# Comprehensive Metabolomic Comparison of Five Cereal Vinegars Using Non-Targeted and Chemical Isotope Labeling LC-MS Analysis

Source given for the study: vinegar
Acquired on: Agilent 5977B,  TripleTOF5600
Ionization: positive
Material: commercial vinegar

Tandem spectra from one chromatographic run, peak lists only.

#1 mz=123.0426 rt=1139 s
109.942(15%); 107.073(29%); 81.937(71%); 80.051(4%); 79.053(9%); 77.045(17%); 72.939(36%); 71.927(6%); 55.936(100%)

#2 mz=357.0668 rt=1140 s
215.089(42%); 184.099(29%); 123.057(63%); 115.044(61%); 87.041(100%); 73.046(31%); 71.089(12%); 55.060(21%)

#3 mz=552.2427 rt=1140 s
552.246(41%); 454.153(14%); 437.174(80%); 402.227(19%); 325.120(29%); 324.096(100%); 324.076(17%); 301.090(17%); 296.108(47%); 296.093(66%);
195.056(95%); 167.059(74%); 86.095(6%)

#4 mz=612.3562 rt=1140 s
491.052(13%); 476.189(25%); 357.070(100%); 356.075(27%); 355.068(78%); 328.961(21%); 295.219(10%); 295.207(15%); 281.048(24%); 269.002(23%);
267.010(42%); 221.095(43%); 147.061(17%); 73.046(11%)

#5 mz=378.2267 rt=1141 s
253.112(53%); 234.158(17%); 229.199(67%); 229.120(100%); 219.075(33%); 205.132(16%); 201.127(78%); 159.063(28%); 134.099(19%); 131.084(50%)

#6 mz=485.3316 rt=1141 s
353.227(9%); 292.101(33%); 255.182(30%); 245.182(34%); 241.152(100%); 231.164(14%); 185.175(6%); 182.122(26%); 72.087(16%); 55.058(11%)

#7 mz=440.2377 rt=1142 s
440.243(100%); 404.229(64%); 152.100(20%); 70.067(13%)

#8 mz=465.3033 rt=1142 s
357.161(17%); 352.222(50%); 351.148(100%); 350.108(67%); 297.238(46%); 279.233(97%); 279.216(45%); 277.089(59%); 161.135(11%)

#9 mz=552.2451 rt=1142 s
552.238(41%); 499.306(5%); 438.115(5%); 437.175(39%); 419.167(10%); 402.233(9%); 384.241(14%); 324.096(100%); 296.102(42%); 296.086(14%);
278.119(15%); 253.045(7%); 195.051(50%); 167.063(24%)

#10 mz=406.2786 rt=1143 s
388.260(63%); 353.220(100%); 335.232(19%); 293.214(91%); 275.200(18%); 164.098(27%); 151.106(13%); 143.076(13%); 84.045(39%); 81.067(48%)

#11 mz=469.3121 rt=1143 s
354.200(100%); 296.079(69%); 221.035(20%); 86.098(62%)

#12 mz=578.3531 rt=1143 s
578.360(21%); 435.260(63%); 407.266(83%); 407.244(9%); 390.242(15%); 322.174(36%); 294.175(20%); 257.187(17%); 209.095(15%); 209.089(11%);
181.092(19%); 144.102(100%); 86.096(27%); 70.067(15%)
